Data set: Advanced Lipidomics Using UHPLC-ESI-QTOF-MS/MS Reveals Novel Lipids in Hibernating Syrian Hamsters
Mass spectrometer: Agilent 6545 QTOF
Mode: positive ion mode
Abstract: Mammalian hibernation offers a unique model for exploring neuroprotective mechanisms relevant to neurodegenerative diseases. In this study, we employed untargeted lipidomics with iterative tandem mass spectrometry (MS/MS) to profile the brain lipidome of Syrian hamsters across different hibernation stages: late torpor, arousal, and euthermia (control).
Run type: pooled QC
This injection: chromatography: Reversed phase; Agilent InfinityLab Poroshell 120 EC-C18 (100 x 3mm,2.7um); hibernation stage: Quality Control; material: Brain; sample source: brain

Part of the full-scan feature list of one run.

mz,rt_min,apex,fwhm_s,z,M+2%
814.512,9.21,2.8e3,8,1,47
850.530,9.21,1.6e3,12,-,-
1162.312,9.21,1.1e3,9,2,-
1131.322,9.21,8.7e2,7,2,-
1526.137,9.23,2.8e3,12,1,-
775.535,9.23,2.7e3,11,-,-
876.509,9.23,2.5e3,14,1,-
865.555,9.23,2.5e3,13,-,-
841.529,9.25,6.6e3,14,1,12
770.612,9.25,4.9e3,10,1,-
788.498,9.25,1.7e3,11,1,-
1522.062,9.25,1.4e3,9,1,-
743.542,9.25,1.1e3,18,-,-
848.558,9.25,1.1e3,18,-,-
944.500,9.25,1.0e3,15,1,-
892.521,9.25,9.4e2,15,-,-
1561.130,9.25,8.6e2,11,-,-
1544.043,9.25,8.1e2,9,1,-
1173.318,9.25,7.9e2,8,2,-
828.668,9.26,2.4e3,8,1,-
902.512,9.26,1.9e3,21,1,-
763.546,9.26,1.7e3,5,1,-
1524.111,9.26,1.4e3,9,1,-
1546.092,9.26,1.1e3,8,1,79
1568.075,9.26,9.2e2,7,1,83
128.954,9.26,7.8e2,8,-,-
720.553,9.28,1.1e3,7,-,-
1562.081,9.28,9.3e2,9,1,57
848.612,9.30,2.4e3,10,1,-
856.506,9.30,1.8e3,9,1,-
778.612,9.30,1.8e3,10,1,-
798.601,9.30,1.7e3,14,-,-
868.583,9.30,1.6e3,7,-,-
1540.095,9.30,1.3e3,10,1,-
1590.131,9.30,1.1e3,12,1,87
1136.341,9.30,9.8e2,4,2,-
752.594,9.31,8.8e3,11,-,-
770.062,9.31,7.0e3,7,1,-
1568.160,9.31,6.7e3,8,1,77
766.560,9.31,5.4e3,7,1,-
872.556,9.31,3.1e3,9,1,-
1584.146,9.31,1.6e3,8,1,56
807.069,9.31,1.4e3,4,-,-
941.560,9.31,9.3e2,4,-,-
1516.128,9.33,6.8e3,8,1,50
1532.101,9.33,3.7e3,9,1,51
1554.086,9.33,2.1e3,7,1,52
1491.180,9.33,1.4e3,9,1,48
797.634,9.33,9.4e2,22,-,-
964.578,9.33,9.2e2,8,-,-
1460.102,9.33,8.7e2,7,1,-
748.525,9.35,2.3e3,9,-,-
1149.349,9.35,1.7e3,9,2,-
938.586,9.35,1.6e3,8,1,-
602.490,9.35,9.5e2,33,-,-
1168.827,9.35,8.0e2,4,-,-
1513.157,9.36,2.7e3,8,1,-
566.319,9.36,2.5e3,17,-,-
759.626,9.36,1.4e3,4,-,-
1668.190,9.36,1.4e3,6,1,69
626.340,9.36,8.9e2,20,-,-
586.517,9.38,9.1e3,15,1,10
1616.155,9.38,4.6e3,10,1,54
1199.354,9.38,2.7e3,9,2,-
1188.334,9.38,1.2e3,17,2,-
1526.653,9.38,1.0e3,9,1,-
881.555,9.38,8.9e2,22,-,-
1346.093,9.40,2.7e3,12,1,38
1573.117,9.41,2.3e3,17,-,-
1579.634,9.41,1.9e3,12,1,-
1529.637,9.41,1.1e3,9,1,-
1551.133,9.43,4.6e3,16,-,-
1568.624,9.43,1.7e3,11,2,-
1217.356,9.43,1.0e3,14,-,-
1182.353,9.43,8.8e2,10,-,-
1548.617,9.43,8.0e2,8,-,-
762.478,9.45,2.7e3,5,-,-
1235.334,9.45,1.7e3,13,1,-
1205.849,9.45,1.3e3,11,-,-
1551.622,9.46,1.3e3,13,1,92
1191.837,9.46,9.9e2,16,2,-
1581.129,9.46,9.6e2,13,1,55
1636.116,9.46,8.4e2,9,2,-
1532.136,9.46,8.3e2,8,-,-
1211.348,9.46,8.0e2,13,2,-
771.576,9.48,5.0e3,14,2,-
1550.132,9.48,4.7e3,16,-,-
877.664,9.48,4.5e3,16,1,19
1572.115,9.48,2.5e3,17,-,-
692.523,9.48,1.8e3,12,-,-
1182.853,9.48,1.3e3,11,2,-
1203.355,9.48,1.3e3,12,2,-
773.081,9.48,1.1e3,11,-,-
1569.624,9.48,9.7e2,16,-,-
1215.844,9.48,9.6e2,11,2,-
706.574,9.48,8.1e2,12,-,-
772.581,9.50,2.8e3,17,-,-
1235.837,9.50,2.1e3,13,2,-
1559.122,9.50,1.7e3,16,-,-
1256.331,9.50,1.6e3,13,2,-
1536.131,9.50,1.0e3,16,1,-
1546.629,9.50,8.8e2,6,-,-
804.063,9.51,1.6e3,13,-,-
1620.187,9.51,1.4e3,10,1,53
1191.337,9.51,1.1e3,16,1,-
824.070,9.51,8.1e2,11,-,-
540.303,9.53,5.7e3,34,1,-
1528.131,9.53,5.6e3,9,1,50
1199.829,9.53,1.8e3,6,-,-
1177.832,9.53,9.8e2,7,2,-
757.622,9.55,7.6e3,19,1,25
822.561,9.55,3.1e3,18,1,-
876.541,9.55,2.4e3,16,2,-
880.549,9.55,1.5e3,21,-,-
946.572,9.55,1.4e3,21,1,-
962.566,9.55,1.2e3,19,1,-
1560.121,9.55,1.1e3,35,-,-
601.328,9.55,8.0e2,31,-,-
752.559,9.56,6.7e3,11,1,13
840.526,9.56,4.1e3,11,-,-
928.526,9.56,2.2e3,21,1,-
834.524,9.56,2.1e3,42,-,-
803.563,9.56,1.7e3,18,1,-
889.567,9.56,1.7e3,12,-,-
970.515,9.56,1.6e3,8,1,-
883.520,9.56,8.0e2,20,-,-
727.546,9.58,5.5e3,12,1,-
748.525,9.58,2.4e3,13,-,-
882.597,9.58,1.5e3,11,1,-
867.545,9.60,7.5e3,11,1,13
890.566,9.60,7.3e3,11,1,14
918.669,9.60,4.1e3,12,1,25
774.541,9.60,3.9e3,14,-,-
1189.334,9.60,1.7e3,20,2,-
826.608,9.60,1.6e3,23,1,-
680.480,9.61,5.0e3,12,1,-
685.435,9.61,3.6e3,9,1,-
759.522,9.61,2.4e3,13,-,-
1568.154,9.61,1.4e3,10,-,-
802.570,9.61,1.0e3,16,-,-
682.540,9.61,8.3e2,7,-,-
1596.093,9.63,7.6e3,8,1,48
765.583,9.63,3.5e3,7,-,-
796.077,9.63,2.5e3,13,-,-
804.622,9.63,2.3e3,12,1,-
810.045,9.63,2.0e3,8,-,-
801.556,9.63,1.9e3,27,-,-
570.545,9.63,1.5e3,15,1,-
766.574,9.63,1.4e3,19,-,-
749.532,9.63,1.4e3,12,-,-
708.511,9.63,1.4e3,11,1,-
1596.597,9.63,8.7e2,5,-,-
1585.603,9.63,8.4e2,6,-,-
737.539,9.65,3.9e3,12,-,-
1216.309,9.65,1.3e3,6,2,-
747.572,9.65,9.1e2,14,-,-
1561.113,9.65,8.4e2,19,-,-
1623.571,9.65,7.7e2,5,1,-
773.537,9.66,3.5e3,14,-,-
1582.101,9.66,1.5e3,14,1,-
1601.589,9.66,1.2e3,7,1,-
785.529,9.66,1.1e3,9,-,-
1612.081,9.66,8.7e2,8,2,-
1617.076,9.66,8.5e2,6,2,-
921.497,9.66,8.1e2,18,-,-
768.593,9.68,7.1e3,9,1,-
798.600,9.68,2.3e3,13,1,-
1243.284,9.68,1.1e3,9,2,-
944.515,9.68,1.0e3,22,-,-
823.650,9.68,9.7e2,30,-,-
1604.088,9.68,8.7e2,10,1,-
830.509,9.70,8.5e3,10,1,19
1628.062,9.70,6.5e3,9,1,56
1650.044,9.70,5.5e3,9,1,52
817.566,9.70,4.9e3,26,-,-
746.613,9.70,3.4e3,10,-,-
744.590,9.70,2.3e3,13,-,-
800.660,9.70,1.9e3,12,1,-
651.535,9.70,1.3e3,11,-,-
1628.567,9.70,1.2e3,7,1,-
1625.093,9.70,7.7e2,5,1,105
918.522,9.71,3.4e3,15,-,-
876.511,9.71,1.3e3,15,1,-
1619.222,9.71,9.7e2,7,-,-
706.581,9.71,8.5e2,12,-,-
1600.126,9.73,4.5e3,10,1,-
747.613,9.73,3.3e3,10,-,-
1622.108,9.73,2.7e3,11,1,-
804.665,9.73,2.2e3,9,1,-
771.605,9.73,1.3e3,27,-,-
934.510,9.73,1.1e3,17,1,-
852.493,9.73,1.0e3,12,1,-
652.538,9.73,8.7e2,5,-,-
1510.083,9.75,4.3e3,10,1,57
1572.190,9.75,3.4e3,12,1,49
738.542,9.75,3.4e3,19,1,-
783.639,9.75,2.5e3,8,1,-
878.507,9.75,1.5e3,17,1,-
1478.114,9.75,1.2e3,14,1,-
823.052,9.75,8.2e2,9,-,-
732.593,9.76,8.4e3,13,1,-
824.556,9.76,8.1e3,20,1,22
950.597,9.76,2.7e3,12,1,26
1532.065,9.76,2.5e3,9,1,51
1504.129,9.76,1.9e3,10,1,43
919.525,9.76,1.8e3,17,1,-
1554.049,9.76,1.7e3,8,1,57
1576.031,9.76,1.5e3,9,1,54
756.493,9.76,1.1e3,11,-,-
1526.112,9.76,1.1e3,11,1,-
1618.219,9.76,9.6e2,6,-,-
1602.138,9.78,4.4e3,11,1,48
796.574,9.78,4.2e3,20,1,-
598.588,9.78,2.6e3,10,1,-
916.581,9.78,2.3e3,17,-,-
891.585,9.78,2.0e3,16,-,-
540.535,9.78,1.6e3,8,-,-
711.537,9.78,1.3e3,9,-,-
577.519,9.78,8.4e2,12,-,-
893.559,9.80,2.7e3,14,1,-
1548.096,9.80,9.4e2,9,1,107
1024.466,9.80,9.1e2,21,1,-
1513.094,9.80,8.9e2,10,-,-
754.618,9.81,2.3e3,12,-,-
1570.175,9.81,1.7e3,10,1,-
844.506,9.81,1.6e3,12,1,-
839.554,9.81,1.5e3,27,-,-
1646.110,9.81,1.3e3,8,1,66
866.542,9.81,1.0e3,14,-,-
1436.068,9.81,8.9e2,8,1,-
762.502,9.83,7.1e3,13,1,12
1596.191,9.83,4.3e3,9,1,50
821.085,9.83,2.3e3,9,2,-
1528.127,9.83,2.1e3,10,1,43
825.611,9.83,1.4e3,11,-,-
807.576,9.83,1.3e3,12,2,-
835.052,9.83,9.3e2,6,-,-
1618.177,9.83,8.4e2,5,1,-
813.674,9.85,3.5e3,11,1,-
917.563,9.85,3.4e3,12,1,22
688.523,9.85,1.4e3,21,1,-
876.623,9.85,1.1e3,13,-,-
791.640,9.85,1.0e3,13,-,-
1620.191,9.86,3.4e3,7,1,50
940.579,9.86,3.4e3,11,1,16
939.582,9.86,9.2e2,9,-,-
892.540,9.86,8.9e2,10,-,-
116.144,9.86,7.8e2,24,-,-
830.639,9.86,7.7e2,15,-,-
914.585,9.88,4.9e3,11,1,-
745.619,9.88,1.7e3,11,-,-
872.571,9.88,1.2e3,11,1,-
628.357,9.88,8.3e2,9,-,-
874.571,9.90,1.5e3,14,-,-
842.576,9.90,8.1e2,21,-,-
568.335,9.91,1.9e3,11,1,-
978.538,9.91,1.0e3,14,1,-
780.596,9.93,5.2e3,15,1,-
772.525,9.93,3.5e3,12,-,-
1020.528,9.93,1.0e3,14,-,-
816.665,9.95,1.9e3,21,-,-
794.507,9.95,1.3e3,11,1,-
741.600,9.95,1.3e3,38,-,-
740.603,9.96,1.4e3,11,-,-
856.506,9.96,1.4e3,20,1,-
770.506,9.96,8.8e2,9,-,-
882.520,9.96,7.6e2,17,-,-
764.566,9.98,1.1e3,8,-,-
190.942,9.98,8.9e2,8,-,-
854.637,10.00,2.5e3,13,1,-
537.535,10.00,1.5e3,25,-,-
835.527,10.00,1.3e3,24,-,-
105.029,10.00,1.0e3,21,-,-
817.668,10.00,9.9e2,18,-,-
537.395,10.01,8.5e3,14,1,10
595.588,10.01,3.5e3,21,1,-
128.954,10.01,3.0e3,16,-,-
551.631,10.01,1.5e3,21,-,-
785.592,10.01,9.6e2,19,-,-
419.315,10.03,1.1e3,30,-,-
176.139,10.03,8.2e2,17,-,-
104.992,10.03,7.8e2,16,-,-
873.495,10.05,9.6e2,11,-,-
241.004,10.05,7.6e2,16,-,-
550.628,10.06,3.7e3,20,-,-
870.520,10.06,3.3e3,11,1,-
830.506,10.06,1.9e3,11,1,-
976.465,10.06,1.7e3,10,1,-
599.461,10.06,1.4e3,34,-,-
553.369,10.06,1.1e3,12,-,-
1488.098,10.08,2.0e3,11,1,46
828.509,10.08,1.3e3,10,1,-
896.520,10.08,1.2e3,23,-,-
886.510,10.08,1.0e3,11,-,-
838.687,10.10,3.0e3,15,1,18
880.654,10.10,1.4e3,11,1,-
699.565,10.10,1.2e3,12,1,-
605.549,10.10,1.2e3,19,-,-
603.532,10.10,1.1e3,10,-,-
1510.081,10.10,8.6e2,10,1,-
684.202,10.10,8.2e2,12,1,-
214.253,10.10,7.8e2,25,-,-
447.346,10.10,7.7e2,23,-,-
858.598,10.11,7.7e3,10,1,23
737.553,10.11,5.2e3,11,-,-
430.292,10.11,1.7e3,23,-,-
736.630,10.11,1.5e3,16,-,-
658.530,10.11,1.1e3,10,1,-
471.323,10.11,8.4e2,22,-,-
1532.063,10.11,8.0e2,8,-,-
824.615,10.13,1.3e3,15,-,-
842.681,10.13,1.2e3,11,-,-
698.619,10.13,1.1e3,11,-,-
182.165,10.13,1.0e3,64,-,-
1195.282,10.13,9.2e2,8,2,-
992.518,10.13,8.3e2,20,-,-
738.545,10.15,8.5e3,12,-,-
1556.061,10.15,3.4e3,9,1,-
782.509,10.15,2.9e3,11,1,22
1578.045,10.15,2.8e3,9,1,-
760.527,10.15,2.5e3,11,1,23
799.629,10.15,2.5e3,11,1,-
714.543,10.15,2.5e3,17,1,-
895.524,10.15,2.4e3,19,-,-
852.509,10.15,1.6e3,18,-,-
1579.556,10.15,1.3e3,6,1,-
880.695,10.15,1.1e3,11,-,-
1512.098,10.16,8.2e3,9,1,43
794.610,10.16,5.6e3,21,1,-
1534.080,10.16,4.5e3,8,1,-
772.626,10.16,2.4e3,14,-,-
910.508,10.16,1.6e3,19,1,-
1568.064,10.16,8.2e2,6,2,-
1557.571,10.16,8.0e2,5,1,-
552.535,10.18,5.0e3,9,1,-
534.524,10.18,3.4e3,9,1,-
574.515,10.18,2.4e3,13,1,-
627.534,10.18,1.8e3,14,1,-
1207.282,10.18,1.6e3,10,2,-
1580.061,10.20,8.9e3,9,1,42
1602.045,10.20,6.0e3,10,1,55
894.520,10.20,4.8e3,18,-,-
739.547,10.20,3.9e3,11,-,-
1554.144,10.20,2.9e3,8,1,49
784.664,10.20,1.9e3,14,1,-
828.496,10.20,1.6e3,11,-,-
1576.125,10.20,1.4e3,9,1,-
1196.790,10.20,1.1e3,10,-,-
1578.225,10.20,1.1e3,11,1,61
809.651,10.20,1.0e3,12,-,-
870.477,10.20,9.1e2,14,-,-
1528.128,10.20,8.3e2,6,1,-
864.626,10.20,8.3e2,14,-,-
736.526,10.20,8.3e2,13,-,-
1544.103,10.20,8.1e2,5,1,-
758.566,10.20,7.9e2,19,-,-
830.682,10.21,2.8e3,12,1,-
775.544,10.21,2.3e3,17,-,-
1602.547,10.21,1.1e3,8,-,-
1680.163,10.21,9.0e2,9,1,-
853.513,10.21,8.8e2,17,-,-
1652.597,10.21,8.4e2,5,-,-
1631.114,10.21,8.0e2,4,-,-
1641.603,10.21,7.9e2,6,-,-
759.634,10.23,2.4e3,13,-,-
178.124,10.23,1.1e3,35,-,-
868.733,10.23,9.4e2,9,-,-
1520.104,10.23,9.3e2,8,1,-
714.585,10.23,7.9e2,37,-,-
792.671,10.25,8.0e3,12,1,14
798.541,10.25,3.7e3,15,1,19
835.608,10.25,3.3e3,14,-,-
872.628,10.25,8.3e2,13,-,-
890.638,10.26,6.5e3,12,1,28
871.672,10.26,6.4e3,12,1,-
774.541,10.26,4.7e3,17,-,-
854.506,10.26,2.3e3,19,-,-
1006.744,10.26,2.1e3,11,1,-
498.488,10.26,1.7e3,14,1,-
568.566,10.26,1.0e3,8,-,-
1016.604,10.26,9.7e2,13,1,-
1269.326,10.26,9.1e2,8,-,-
830.629,10.26,9.1e2,18,-,-
429.289,10.28,6.3e3,23,-,-
423.336,10.28,5.6e3,23,1,-
767.603,10.28,4.4e3,8,-,-
801.611,10.28,3.1e3,10,-,-
840.625,10.28,1.2e3,16,-,-
842.636,10.28,1.1e3,13,1,-
515.348,10.28,9.9e2,28,-,-
383.270,10.28,8.4e2,28,-,-
395.305,10.30,8.4e3,22,1,-
796.584,10.30,7.4e3,18,1,-
409.321,10.30,7.3e3,24,1,10
443.305,10.30,6.9e3,22,1,11
934.602,10.30,4.9e3,13,1,23
457.321,10.30,4.9e3,21,1,-
437.352,10.30,2.6e3,22,-,-
415.274,10.30,2.1e3,21,1,-
897.499,10.30,1.1e3,23,-,-
